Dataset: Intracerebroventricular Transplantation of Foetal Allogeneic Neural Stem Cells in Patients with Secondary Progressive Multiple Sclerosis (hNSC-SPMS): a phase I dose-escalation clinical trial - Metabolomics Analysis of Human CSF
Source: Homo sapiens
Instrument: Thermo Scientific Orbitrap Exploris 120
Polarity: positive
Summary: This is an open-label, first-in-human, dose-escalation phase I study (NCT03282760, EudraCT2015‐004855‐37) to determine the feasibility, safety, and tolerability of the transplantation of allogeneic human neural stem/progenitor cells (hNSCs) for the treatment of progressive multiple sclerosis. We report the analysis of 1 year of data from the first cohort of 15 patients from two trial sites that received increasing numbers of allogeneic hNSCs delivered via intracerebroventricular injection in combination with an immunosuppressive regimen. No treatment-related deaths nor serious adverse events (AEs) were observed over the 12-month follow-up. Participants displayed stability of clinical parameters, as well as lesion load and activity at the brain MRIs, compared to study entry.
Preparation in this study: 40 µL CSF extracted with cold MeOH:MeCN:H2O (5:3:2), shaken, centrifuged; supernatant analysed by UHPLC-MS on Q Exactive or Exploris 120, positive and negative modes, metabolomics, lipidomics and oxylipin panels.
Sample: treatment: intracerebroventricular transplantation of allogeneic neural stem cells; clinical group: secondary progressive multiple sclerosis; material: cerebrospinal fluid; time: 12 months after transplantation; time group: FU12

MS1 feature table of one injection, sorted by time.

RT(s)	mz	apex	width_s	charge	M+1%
146	533.3666	1.4e5	2	-	-
147	739.1066	2.7e5	4	1	63
147	716.2294	1.8e5	3	1	49
147	374.0975	1.6e5	2	-	-
147	317.0900	1.4e5	3	-	-
147	326.3781	1.4e5	3	-	-
147	670.1557	1.4e5	2	-	-
147	371.5562	5.5e4	3	-	-
147	224.0632	6.7e5	3	-	-
147	777.1548	3.1e5	3	1	52
147	521.1359	2.5e5	3	-	-
147	694.1436	1.6e5	3	-	-
147	671.1534	1.2e5	4	-	-
147	79.0291	9.8e4	4	-	-
147	279.1590	2.3e5	1	-	-
147	732.1487	1.8e5	4	-	-
147	556.1555	6.2e5	1	1	58
147	564.1078	2.8e5	3	-	-
148	728.2296	7.2e5	4	-	-
148	401.2874	3.9e5	1	-	-
148	110.5215	1.2e5	1	-	-
148	113.9638	1.0e5	5	-	-
148	731.2272	9.0e4	4	-	-
148	521.1185	8.0e5	2	1	40
148	357.2613	4.4e5	1	-	-
148	789.6197	9.9e4	8	-	-
148	170.0964	9.0e4	7	-	-
148	355.2845	3.1e5	1	-	-
148	313.2349	2.8e5	1	-	-
148	373.2949	1.4e5	1	-	-
148	109.0225	1.2e5	2	-	-
148	539.1291	1.0e5	1	-	-
148	814.5730	1.0e5	1	-	-
148	769.5931	8.5e4	3	-	-
148	734.5706	7.7e4	3	-	-
148	746.6069	6.2e4	4	-	-
148	80.0495	5.0e5	7	-	-
148	390.3216	2.4e5	1	-	-
148	547.0591	1.8e5	2	-	-
148	174.1277	1.4e5	7	-	-
148	141.9587	1.0e5	4	-	-
148	869.2225	9.3e4	5	-	-
148	130.5334	8.4e4	1	-	-
148	67.0416	6.6e4	2	-	-
148	337.0751	5.8e4	6	-	-
149	501.1079	2.2e5	1	-	-
149	112.0181	8.8e4	8	-	-
149	100.1123	6.2e4	6	-	-
149	186.9810	5.2e4	6	-	-
149	845.1135	8.6e4	2	-	-
149	424.2719	4.9e4	2	-	-
150	226.1591	3.9e5	1	-	-
150	917.5315	6.6e4	1	-	-
150	772.0766	6.0e4	5	-	-
150	406.7480	5.8e4	4	-	-
150	446.2849	5.7e4	2	-	-
150	840.1576	4.7e4	1	-	-
150	914.1967	4.9e4	3	-	-
150	113.0711	7.8e5	1	1	5
150	124.0870	6.3e5	1	-	-
150	813.6846	5.8e4	6	-	-
150	414.0903	5.6e4	3	-	-
150	870.2234	5.4e4	4	-	-
150	860.1848	5.2e4	2	-	-
150	110.5218	1.0e5	3	-	-
150	635.1485	9.7e4	6	-	-
150	864.2673	9.6e4	4	-	-
150	912.1974	7.0e4	6	-	-
151	593.1581	1.5e5	2	1	46
151	629.1955	1.4e5	4	1	51
151	283.2244	7.5e4	2	-	-
151	131.9619	7.6e4	6	-	-
151	633.1506	3.0e5	7	1	48
151	612.2003	2.2e5	4	-	-
151	100.0759	5.5e4	6	-	-
151	636.1487	4.8e4	6	-	-
151	883.5395	4.7e4	4	-	-
151	427.2205	4.6e4	5	-	-
151	711.1285	2.7e5	1	1	53
151	706.1734	1.3e5	1	-	-
151	617.1557	9.7e4	3	-	-
151	501.1077	6.2e4	1	-	-
151	503.3556	5.0e4	1	-	-
152	794.0613	1.8e5	9	-	-
152	293.2087	5.0e4	4	-	-
152	798.5694	4.7e4	5	-	-
152	561.1110	3.3e5	2	-	-
152	431.0682	2.1e5	3	1	31
152	784.0779	1.8e5	6	1	48
152	449.0788	1.2e5	1	-	-
152	613.2006	1.1e5	4	-	-
152	158.0964	9.8e4	10	-	-
152	329.1595	9.2e4	6	-	-
152	563.1077	8.4e4	2	-	-
152	614.1972	8.3e4	4	1	43
152	820.0766	8.0e4	4	-	-
152	471.0607	7.0e4	3	-	-
152	271.2269	7.0e4	2	-	-
152	798.0926	6.9e4	5	-	-
152	313.2738	6.4e4	2	-	-
152	605.4239	5.6e4	1	-	-
152	149.9974	5.4e4	5	-	-
152	88.0758	5.3e4	6	-	-
152	555.1765	5.2e4	6	-	-
152	842.0705	4.9e4	3	-	-
152	560.8810	4.8e4	3	-	-
152	145.9792	4.9e5	7	-	-
152	147.9773	2.7e5	7	-	-
152	769.5606	9.9e4	6	-	-
152	828.5607	6.7e4	5	2	87
152	600.4684	6.4e4	2	-	-
152	621.0778	6.1e4	2	1	63
152	556.1555	5.2e4	2	-	-
153	781.1884	1.3e5	7	1	70
153	551.3558	7.0e4	1	-	-
153	926.2496	6.7e4	5	-	-
153	556.4420	5.4e4	2	-	-
153	783.1669	5.4e4	2	-	-
153	88.1122	4.8e4	5	-	-
153	294.9390	1.8e5	6	-	-
153	562.1112	1.3e5	2	-	-
153	797.6228	5.6e4	2	-	-
153	161.9974	5.4e4	6	-	-
153	651.1252	5.3e4	2	-	-
153	819.0695	5.3e4	5	-	-
153	285.2425	4.0e5	1	-	-
153	303.2530	3.9e5	1	-	-
153	463.3032	1.6e5	2	1	28
153	809.0843	1.4e5	5	1	45
153	776.2327	1.3e5	5	1	58
153	771.0700	1.3e5	5	-	-
153	507.3296	1.1e5	2	-	-
153	517.3713	1.1e5	2	-	-
153	688.1620	1.0e5	2	1	65
153	512.4159	6.7e4	1	-	-
153	831.5724	6.2e4	5	-	-
153	862.5547	6.0e4	6	-	-
153	502.3741	5.8e4	2	-	-
153	798.5975	5.5e4	5	-	-
153	458.3479	5.2e4	1	-	-
153	414.3215	4.9e4	1	-	-
153	812.6726	4.6e4	5	-	-
153	618.1016	2.6e5	1	1	49
153	419.2770	1.6e5	1	1	29
153	770.0625	1.1e5	6	-	-
153	122.9697	9.1e4	6	-	-
153	561.1287	7.6e4	5	-	-
153	171.9430	6.8e4	6	-	-
153	918.1537	6.7e4	4	-	-
153	541.3459	6.2e4	1	-	-
153	896.5470	5.0e4	5	2	115
154	554.1763	1.2e5	6	-	-
154	375.2505	9.1e4	1	-	-
154	473.3451	8.1e4	2	-	-
154	538.8680	6.9e4	2	2	60
154	415.0368	4.8e4	3	-	-
154	942.5426	4.7e4	2	-	-
154	637.1091	1.5e5	1	-	-
154	363.2507	1.2e5	1	-	-
154	632.1538	1.0e5	1	-	-
154	855.2298	9.7e4	1	-	-
154	331.2844	9.4e4	6	-	-
154	497.3191	9.1e4	1	-	-
154	516.8548	9.0e4	2	-	-
154	566.8889	5.8e4	4	-	-
154	514.3770	5.6e4	1	-	-
154	213.1417	5.1e4	6	-	-
154	815.5521	5.0e4	5	-	-
154	712.1287	1.1e5	2	-	-
154	494.8418	8.7e4	1	-	-
154	931.2044	8.7e4	6	-	-
154	385.2926	8.7e4	1	-	-
154	472.8280	6.9e4	1	-	-
154	373.2947	5.3e4	2	-	-
154	429.3191	1.2e5	1	-	-
154	706.1728	1.2e5	1	-	-
155	415.3035	2.6e5	1	-	-
155	323.0770	2.2e5	1	-	-
155	375.0951	2.1e5	2	-	-
155	243.0711	1.2e5	2	-	-
155	484.1504	6.6e5	2	-	-
155	73.0465	4.2e5	2	-	-
155	283.0483	3.3e5	2	-	-
155	177.0398	3.3e5	2	-	-
155	816.5880	3.1e5	1	1	31
155	856.5834	3.1e5	1	-	-
155	207.0328	2.8e5	1	-	-
155	301.0586	2.8e5	2	-	-
155	174.0401	2.6e5	2	-	-
155	249.0585	2.5e5	2	-	-
155	191.0710	2.4e5	2	-	-
155	242.0739	2.0e5	2	-	-
155	82.0482	1.9e5	1	-	-
155	788.5574	1.8e5	2	-	-
155	517.0506	1.8e5	1	-	-
155	225.0429	1.7e5	2	-	-
155	284.3312	1.7e5	7	-	-
155	833.6521	1.6e5	2	-	-
155	818.6043	1.3e5	3	-	-
155	830.5680	1.2e5	3	-	-
155	184.9855	1.1e5	8	-	-
155	835.6660	1.0e5	3	-	-
155	756.5521	9.9e4	2	-	-
155	227.9549	9.4e4	1	-	-
155	267.0000	7.0e4	2	-	-
155	508.1890	6.1e5	2	1	21
155	470.0898	5.4e5	2	1	47
155	264.0902	3.9e5	2	-	-
155	150.0444	3.8e5	2	-	-
155	338.1091	2.8e5	2	-	-
155	282.0509	2.5e5	2	-	-
155	69.0447	2.2e5	3	-	-
155	207.0867	2.0e5	2	-	-
155	790.5720	2.0e5	2	-	-
155	359.0287	1.9e5	2	-	-
155	505.1521	1.4e5	1	-	-
155	147.0642	1.4e5	2	-	-
155	768.5522	1.4e5	2	-	-
155	147.0664	1.4e5	2	-	-
155	814.5729	1.3e5	3	-	-
155	301.0762	1.1e5	2	-	-
155	818.5681	1.0e5	8	-	-
155	858.5962	1.0e5	2	-	-
155	308.0256	9.9e4	2	-	-
155	324.0749	9.5e4	2	-	-
155	229.1410	6.2e4	15	-	-
156	300.0609	4.8e5	2	-	-
156	327.2508	3.2e5	1	-	-
156	805.5564	1.9e5	2	-	-
156	916.5265	1.5e5	2	-	-
156	821.5880	1.3e5	4	-	-
156	217.1046	1.1e5	3	-	-
156	764.5572	1.1e5	3	-	-
156	192.0507	9.2e4	2	-	-
156	303.2530	4.5e5	1	-	-
156	311.1265	3.7e5	2	-	-
156	632.1538	2.9e5	1	-	-
156	140.0683	1.8e5	2	-	-
156	855.2289	1.2e5	1	-	-
156	379.1138	1.2e5	3	-	-
156	729.5915	9.1e4	1	-	-
156	709.1675	4.9e5	5	-	-
156	931.2053	2.7e5	2	1	82
156	285.2424	2.1e5	1	-	-
156	917.1527	2.1e5	1	1	61
156	926.2494	1.8e5	2	-	-
156	928.2488	1.2e5	2	-	-
156	213.1417	1.0e5	1	-	-
156	293.2088	6.0e4	2	-	-
157	270.2792	4.9e5	1	-	-
157	147.9773	2.6e5	11	-	-
157	561.1110	2.6e5	3	1	39
157	283.2243	1.4e5	1	-	-
157	450.8153	9.0e4	2	-	-
157	706.2104	7.5e4	4	-	-
157	141.9587	7.3e4	3	-	-
157	151.9956	4.9e4	4	-	-
157	693.4766	1.0e5	1	-	-
157	472.8283	8.8e4	2	-	-
157	431.2799	7.8e4	1	-	-
157	131.9619	7.6e4	5	-	-
157	149.9975	6.4e4	3	-	-
157	390.1116	6.0e4	6	-	-
157	897.0498	6.0e4	1	-	-
157	545.0797	2.3e5	1	1	33
157	540.1242	1.6e5	1	-	-
157	111.0204	1.6e5	14	-	-
157	423.3083	1.5e5	2	-	-
157	556.1557	1.1e5	2	-	-
157	927.2502	9.0e4	3	-	-
157	557.1558	7.8e4	1	-	-
157	523.0979	6.2e4	2	-	-
157	341.2663	4.7e4	2	-	-
157	783.1672	1.9e5	2	-	-
157	784.1676	1.6e5	2	1	73
157	644.4949	1.4e5	2	1	43
157	650.3785	1.2e5	1	-	-
157	538.1815	1.2e5	2	-	-
157	778.2115	1.1e5	2	-	-
157	88.1122	6.0e4	12	-	-
157	133.9600	4.9e4	3	-	-
157	764.1795	4.7e4	5	-	-
158	613.1479	6.1e5	1	1	55
158	145.9792	5.3e5	12	-	-
158	711.1282	3.4e5	1	1	56
158	447.1005	1.9e5	1	-	-
158	706.1727	1.6e5	1	-	-
158	649.4504	1.5e5	2	1	24
158	521.1185	1.4e5	1	-	-
158	779.2128	1.2e5	2	1	61
158	577.1060	5.6e4	1	-	-
158	835.1240	5.5e4	5	-	-
158	355.0700	7.2e5	1	1	18
158	600.4684	2.7e5	2	1	35
158	611.3077	2.2e5	1	-	-
158	373.0806	1.9e5	1	-	-
158	913.1981	1.3e5	5	1	77
158	154.9902	9.1e4	11	-	-
158	884.0431	7.7e4	2	-	-
158	161.9974	7.4e4	5	-	-
158	428.8020	7.1e4	2	-	-
158	815.5527	6.7e4	2	-	-
158	543.1369	6.6e4	2	-	-
158	572.1507	6.6e4	2	-	-
158	836.1248	6.5e4	3	-	-
158	707.4922	5.4e4	3	-	-
158	605.4240	2.6e5	2	1	40
158	705.2117	1.4e5	5	-	-
158	413.0904	1.1e5	6	-	-
158	606.3528	1.0e5	1	-	-
158	745.1544	1.0e5	4	1	67
158	751.5194	5.6e4	2	-	-
158	556.4422	4.7e5	2	1	35
158	561.3976	4.7e5	2	1	35
158	637.1094	2.3e5	1	1	36
158	727.2754	1.8e5	1	1	47
158	632.1537	1.5e5	2	-	-
158	762.1808	1.1e5	4	1	68
158	668.1776	5.1e4	6	-	-
159	700.3145	3.2e5	1	-	-
159	567.2816	2.2e5	1	-	-
159	713.1071	1.9e5	1	-	-
159	708.1513	1.2e5	1	-	-
159	682.3637	9.6e4	1	-	-
159	100.1123	8.1e4	9	-	-
159	622.0784	5.3e4	5	-	-
159	523.2553	2.7e5	1	-	-
159	812.6724	5.5e4	7	-	-
159	163.9956	5.2e4	5	-	-
160	512.4160	6.5e5	2	1	33
160	613.1479	5.6e5	1	1	51
160	329.1596	1.1e5	16	-	-
160	271.2269	7.7e4	5	-	-
160	767.1371	6.6e4	3	1	57
160	930.5411	4.6e4	4	-	-
160	479.2289	2.4e5	1	-	-
160	658.2058	1.8e5	1	1	36
160	657.1116	1.4e5	1	1	56
160	651.1041	1.1e5	1	-	-
160	110.5218	6.9e4	10	-	-
160	619.4397	6.6e4	2	-	-
160	862.5544	4.7e4	3	-	-
160	468.3897	8.0e5	2	1	24
160	912.1977	1.6e5	5	-	-
160	435.2027	1.1e5	1	-	-
160	614.4841	6.5e4	2	-	-
160	944.5571	6.4e4	3	-	-
160	815.5521	6.2e4	3	-	-
160	915.1967	5.8e4	4	-	-
160	381.3404	9.3e4	2	-	-
160	100.0759	8.0e4	9	-	-
160	575.4135	4.9e4	3	-	-
161	80.0495	5.7e5	12	1	7
161	713.1073	3.2e5	1	1	54
161	708.1516	2.2e5	1	1	61
161	548.3010	1.8e5	1	1	39
161	531.2745	1.4e5	1	1	42
161	363.3105	8.2e4	2	-	-
161	88.0758	8.1e4	10	-	-
161	304.2999	8.0e4	10	-	-
161	112.0181	6.4e4	7	-	-
161	819.0692	5.8e4	6	-	-
161	794.5671	5.9e5	6	-	-
161	424.3634	5.8e5	2	1	24
161	553.2565	2.5e5	1	1	32
161	427.3031	2.4e5	1	1	21
161	545.0797	2.3e5	1	1	39
161	820.5823	2.2e5	4	-	-
161	809.0846	2.1e5	6	-	-
161	771.0700	1.9e5	4	-	-
161	819.5744	1.6e5	4	-	-
161	540.1241	8.7e4	2	-	-
161	799.5769	5.8e4	3	1	63
161	753.5887	5.0e4	5	-	-
161	763.0839	2.5e5	1	1	50
161	794.6055	2.4e5	3	1	62
161	790.5734	1.5e5	3	-	-
161	690.1412	1.3e5	2	1	59
161	813.6212	1.3e5	9	1	25
161	655.1040	1.3e5	1	1	42
161	746.6067	8.3e4	3	-	-
161	744.5913	8.1e4	6	1	61
161	822.0919	7.0e4	4	2	79
161	746.5705	6.9e4	12	-	-
161	531.3869	6.5e4	3	-	-
161	704.5787	6.1e4	6	-	-
161	833.0845	6.0e4	4	-	-
161	901.5740	5.5e4	4	-	-
161	896.5470	4.9e4	5	2	117
161	313.1138	7.6e5	2	1	5
161	811.6050	6.7e5	16	-	-
161	135.0030	4.6e5	2	-	-
161	171.9430	4.2e5	1	-	-
161	341.2663	4.1e5	2	1	25
161	380.3371	3.6e5	2	-	-
161	322.0778	3.4e5	2	-	-
161	173.9412	2.1e5	1	-	-
161	300.0609	2.0e5	2	-	-
161	316.0919	1.9e5	2	-	-
161	317.0899	1.7e5	2	-	-
